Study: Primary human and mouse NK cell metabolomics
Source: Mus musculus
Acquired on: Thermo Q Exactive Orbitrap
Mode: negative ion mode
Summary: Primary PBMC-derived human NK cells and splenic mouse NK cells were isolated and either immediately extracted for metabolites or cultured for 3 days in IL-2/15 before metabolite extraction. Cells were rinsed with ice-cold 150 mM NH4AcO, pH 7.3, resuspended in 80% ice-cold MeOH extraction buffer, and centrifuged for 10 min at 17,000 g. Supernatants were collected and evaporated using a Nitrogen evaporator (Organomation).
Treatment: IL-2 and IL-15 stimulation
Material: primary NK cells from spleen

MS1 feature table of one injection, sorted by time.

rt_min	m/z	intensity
9.01	128.071	1.1e4
9.01	283.155	7.5e3
9.01	116.043	7.4e3
9.05	363.166	1.3e4
9.05	331.140	1.1e4
9.05	124.001	9.6e3
9.05	287.150	9.2e3
9.09	383.973	1.5e4
9.09	91.077	8.5e3
9.09	181.014	8.2e3
9.13	300.049	2.2e4
9.13	365.100	2.1e4
9.13	309.032	1.7e4
9.13	101.056	1.5e4
9.13	182.931	8.7e3
9.17	169.985	3.3e4
9.17	115.003	2.9e4
9.17	216.012	2.8e4
9.17	191.019	2.8e4
9.17	101.063	2.2e4
9.17	265.068	2.1e4
9.17	303.024	1.7e4
9.17	187.987	1.2e4
9.17	133.026	1.1e4
9.17	365.021	1.1e4
9.17	359.208	1.0e4
9.17	162.947	8.3e3
9.22	174.040	3.3e4
9.22	132.034	2.4e4
9.22	172.010	2.2e4
9.22	209.978	1.2e4
9.22	177.092	1.2e4
9.22	194.030	1.1e4
9.22	131.988	8.7e3
9.22	310.130	6.0e3
9.26	194.004	2.4e4
9.26	312.172	1.0e4
9.30	101.063	1.6e4
9.30	184.969	1.3e4
9.30	258.921	1.0e4
9.30	186.077	1.0e4
9.30	207.051	9.6e3
9.30	289.166	8.8e3
9.30	389.218	6.5e3
9.34	192.059	1.6e4
9.34	416.962	1.2e4
9.34	287.187	1.2e4
9.34	288.058	1.1e4
9.34	101.010	9.2e3
9.34	153.055	8.9e3
9.34	160.076	8.7e3
9.34	219.051	8.1e3
9.34	273.171	6.1e3
9.38	356.992	2.8e4
9.38	220.179	1.1e4
9.38	175.994	1.1e4
9.38	313.166	9.6e3
9.38	298.914	9.4e3
9.38	543.524	9.3e3
9.38	311.902	7.8e3
9.38	120.971	6.3e3
9.42	171.006	1.7e4
9.42	168.066	1.1e4
9.42	421.169	1.1e4
9.42	255.197	1.1e4
9.42	257.240	9.6e3
9.42	275.936	9.5e3
9.42	377.143	8.8e3
9.42	89.060	7.6e3
9.42	234.932	7.4e3
9.42	234.158	7.3e3
9.42	100.039	7.0e3
9.42	99.033	6.6e3
9.42	297.047	6.6e3
9.46	366.035	1.0e4
9.46	211.097	1.0e4
9.46	179.071	1.0e4
9.46	490.874	9.7e3
9.46	174.048	7.8e3
9.46	283.155	7.2e3
9.46	138.982	6.9e3
9.51	234.921	1.1e4
9.51	329.161	1.0e4
9.51	357.192	9.7e3
9.55	182.898	1.5e4
9.55	210.914	1.4e4
9.55	144.074	7.7e3
9.55	239.093	7.6e3
9.59	74.993	2.9e4
9.59	168.990	1.7e4
9.59	124.997	1.6e4
9.59	261.000	9.7e3
9.59	194.082	9.7e3
9.59	312.994	8.3e3
9.59	692.559	7.4e3
9.59	189.131	6.4e3
9.59	156.980	6.0e3
9.63	239.017	1.9e4
9.63	190.017	1.6e4
9.63	101.056	1.5e4
9.63	613.140	1.2e4
9.63	112.039	1.1e4
9.63	253.050	1.0e4
9.63	148.032	7.6e3
9.63	139.937	6.8e3
9.67	98.978	1.1e4
9.67	138.987	8.7e3
9.71	195.905	1.2e4
9.71	287.114	9.9e3
9.71	91.077	8.2e3
9.71	371.999	7.5e3
9.75	310.902	2.9e4
9.75	684.050	1.3e4
9.75	211.084	1.2e4
9.75	448.004	1.1e4
9.75	205.054	1.0e4
9.75	208.098	9.2e3
9.75	111.044	9.2e3
9.75	236.105	8.3e3
9.75	228.932	6.7e3
9.75	466.001	5.9e3
9.79	239.034	2.7e4
9.79	186.998	1.3e4
9.84	208.934	1.6e4
9.84	253.145	6.5e3
9.88	177.040	3.5e4
9.88	605.021	3.0e4
9.88	212.938	1.0e4
9.88	237.950	1.0e4
9.88	101.087	8.4e3
9.88	297.244	8.1e3
9.88	153.055	6.7e3
9.88	120.971	6.2e3
9.92	288.058	1.4e4
9.92	269.140	1.1e4
9.92	172.024	1.1e4
9.92	289.166	7.6e3
9.96	145.013	3.0e4
9.96	605.024	2.6e4
9.96	333.059	2.4e4
9.96	653.050	2.2e4
9.96	100.039	9.6e3
9.96	241.181	8.5e3
9.96	181.087	7.3e3
9.96	312.973	7.0e3
9.96	122.026	6.6e3
9.96	370.869	6.0e3
9.96	291.109	5.7e3
9.96	331.140	5.2e3
10.00	490.874	9.6e3
10.00	378.045	8.7e3
10.00	210.931	7.2e3
10.00	294.896	7.1e3
10.00	556.997	6.9e3
10.00	253.217	5.5e3
10.04	322.045	2.2e4
10.04	182.896	1.6e4
10.04	574.523	1.2e4
10.04	74.024	7.5e3
10.04	167.071	7.2e3
10.04	249.150	7.1e3
10.04	391.198	7.0e3
10.09	333.192	1.3e4
10.09	153.066	9.8e3
10.09	275.935	7.8e3
10.09	222.915	5.3e3
10.13	94.983	2.0e4
10.13	165.026	1.4e4
10.13	203.128	1.2e4
10.13	264.161	1.0e4
10.13	329.124	8.9e3
10.13	246.981	8.5e3
10.13	200.941	7.0e3
10.17	99.009	2.6e4
10.17	236.953	1.5e4
10.17	373.187	1.1e4
10.17	272.081	1.1e4
10.17	149.060	1.1e4
10.17	382.207	9.8e3
10.17	317.197	7.2e3
10.21	182.975	2.1e4
10.21	182.898	1.1e4
10.21	242.220	9.2e3
10.21	258.921	8.9e3
10.21	121.040	7.0e3
10.21	128.071	5.7e3
10.25	194.940	3.1e4
10.25	450.021	1.7e4
10.25	629.136	1.6e4
10.25	183.032	1.3e4
10.25	165.011	1.3e4
10.25	513.024	9.1e3
10.25	98.979	7.6e3
10.30	89.060	6.7e3
10.34	481.022	2.6e4
10.34	155.946	1.3e4
10.34	287.187	1.2e4
10.34	122.025	8.5e3
10.34	312.993	7.3e3
10.34	318.164	7.3e3
10.34	392.864	6.8e3
10.34	311.902	5.4e3
10.38	306.979	1.7e4
10.38	220.147	9.9e3
10.38	95.005	9.0e3
10.38	247.155	8.5e3
10.38	145.000	7.5e3
10.41	94.954	7.3e3
10.41	529.015	6.9e3
10.41	162.077	6.5e3
10.41	97.028	5.2e3
10.46	99.044	1.5e4
10.46	543.524	1.1e4
10.46	186.077	6.8e3
10.50	124.001	9.6e3
10.50	137.027	8.3e3
10.50	116.043	8.2e3
10.50	317.197	7.9e3
10.50	244.906	7.1e3
10.50	492.871	6.9e3
10.54	184.097	9.3e3
10.54	378.045	8.7e3
10.54	315.181	6.8e3
10.54	264.117	6.7e3
10.58	282.020	1.6e4
10.58	264.161	9.0e3
10.58	76.990	8.3e3
10.58	181.061	5.7e3
10.58	176.064	5.0e3
10.62	101.063	1.7e4
10.62	134.972	1.5e4
10.62	234.158	1.0e4
10.62	287.150	8.8e3
10.66	184.001	3.6e4
10.66	248.999	1.9e4
10.66	165.026	1.3e4
10.66	723.560	1.0e4
10.66	259.082	9.9e3
10.66	283.119	9.7e3
10.66	178.963	9.7e3
10.66	224.093	9.3e3
10.66	614.038	8.5e3
10.66	247.965	7.6e3
10.66	200.092	6.7e3
10.66	102.066	5.0e3
10.66	128.071	4.7e3
10.71	362.051	3.2e4
10.71	266.011	1.4e4
10.71	234.932	9.1e3
10.71	313.130	6.5e3
10.75	425.081	3.1e4
10.75	152.986	1.0e4
10.75	257.176	9.1e3
10.75	373.187	8.8e3
10.75	291.109	8.2e3
10.75	239.092	7.2e3
10.75	260.122	6.9e3
10.75	275.077	6.3e3
10.75	285.171	5.2e3
10.79	297.047	9.2e3
10.79	111.044	9.2e3
10.79	305.161	7.6e3
10.79	260.130	5.4e3
10.83	132.029	2.0e4
10.83	233.924	1.4e4
10.83	715.050	9.1e3
10.83	247.155	6.0e3
10.88	212.938	9.3e3
10.88	195.905	7.5e3
10.88	292.149	7.2e3
10.88	136.991	6.3e3
10.92	259.023	1.1e4
10.92	186.077	1.1e4
10.92	241.181	7.3e3
10.92	153.055	6.0e3
10.96	91.077	1.6e4
10.96	160.076	1.3e4
10.96	206.075	9.4e3
10.96	180.066	8.0e3
11.00	268.071	1.3e4
11.00	208.097	8.5e3
11.00	318.164	8.3e3
11.00	391.198	7.3e3
11.04	303.145	1.2e4
11.04	146.053	8.1e3
11.08	155.001	1.0e4
11.08	574.524	9.9e3
11.08	123.901	5.4e3
11.08	139.039	5.0e3
11.12	239.129	1.3e4
11.12	490.874	1.1e4
11.12	128.071	9.3e3
11.12	162.947	8.3e3
11.12	100.039	7.2e3
11.12	405.213	6.8e3
11.12	244.119	6.6e3
11.12	181.087	6.0e3
11.16	338.067	2.4e4
11.16	122.906	1.6e4
11.16	138.987	1.1e4
11.16	163.024	9.4e3
11.16	265.093	7.9e3
11.16	289.093	7.3e3
11.16	287.114	7.3e3
11.16	156.939	6.7e3
11.16	197.020	5.6e3
11.20	204.913	2.5e4
11.20	114.055	9.8e3
11.20	174.962	9.5e3
11.20	174.048	8.7e3
11.20	298.914	8.3e3
11.20	289.166	7.7e3
11.20	178.933	6.6e3
11.20	189.131	6.0e3
11.24	402.011	1.7e4
11.24	149.008	1.5e4
11.24	99.032	1.1e4
11.24	156.012	7.3e3
11.24	194.082	6.7e3
11.24	174.986	5.7e3
11.24	423.224	5.5e3
11.24	162.076	5.1e3
11.29	140.917	2.2e4
11.29	233.067	1.2e4
11.29	263.476	1.0e4
11.33	527.957	3.0e4
11.33	101.063	1.7e4
11.33	188.939	1.2e4
11.33	182.950	8.1e3
11.33	556.996	6.2e3
11.37	305.069	1.8e4
11.37	357.192	1.3e4
11.37	211.097	1.1e4
11.37	146.045	8.9e3
11.41	184.969	1.0e4
11.41	407.902	8.2e3
11.41	101.010	8.1e3
11.41	168.066	7.6e3
11.41	101.087	6.9e3
11.41	167.071	6.8e3
11.41	153.055	6.8e3
11.41	116.042	6.7e3
11.41	252.491	6.5e3
11.46	99.002	2.4e4
11.46	506.991	1.6e4
11.46	543.524	1.2e4
11.46	236.105	8.1e3
11.46	382.207	7.9e3
11.46	260.122	7.0e3
11.49	297.047	6.2e3
11.49	212.093	5.3e3
11.54	329.161	1.1e4
11.54	111.044	7.0e3
11.58	74.993	3.4e4
11.58	122.025	9.4e3
11.58	305.161	9.0e3
11.58	251.165	7.7e3
11.58	529.955	6.7e3
11.62	136.952	1.0e4
11.62	163.039	1.0e4
11.62	131.082	1.0e4
11.62	312.972	8.3e3
11.62	331.140	7.3e3
11.66	210.972	2.0e4
11.66	164.002	1.7e4
11.66	219.051	1.7e4
11.66	203.056	1.2e4
11.66	158.934	1.1e4
11.66	319.140	1.0e4
11.66	365.022	9.4e3
11.66	152.917	8.7e3
11.66	257.176	7.9e3
11.66	389.219	7.3e3
11.66	196.044	5.3e3
11.71	216.909	2.9e4
11.71	200.986	1.8e4
11.71	192.948	9.4e3
11.71	274.897	9.1e3
11.71	74.024	9.1e3
11.71	287.114	8.4e3
11.71	91.077	7.4e3
11.71	263.077	7.1e3
11.71	158.009	6.8e3
11.74	262.953	3.6e4
11.74	98.955	3.1e4
11.74	134.915	1.8e4
11.74	247.082	1.3e4
11.74	180.942	1.2e4
11.74	182.898	1.1e4
11.74	170.118	9.5e3
11.74	259.083	8.8e3
11.74	186.157	6.9e3
11.74	172.097	5.7e3
11.74	102.066	5.1e3
11.79	330.030	1.2e4
11.79	644.539	9.7e3
11.79	277.093	9.0e3
11.79	207.051	8.7e3
11.79	275.077	8.1e3
11.79	264.161	8.0e3
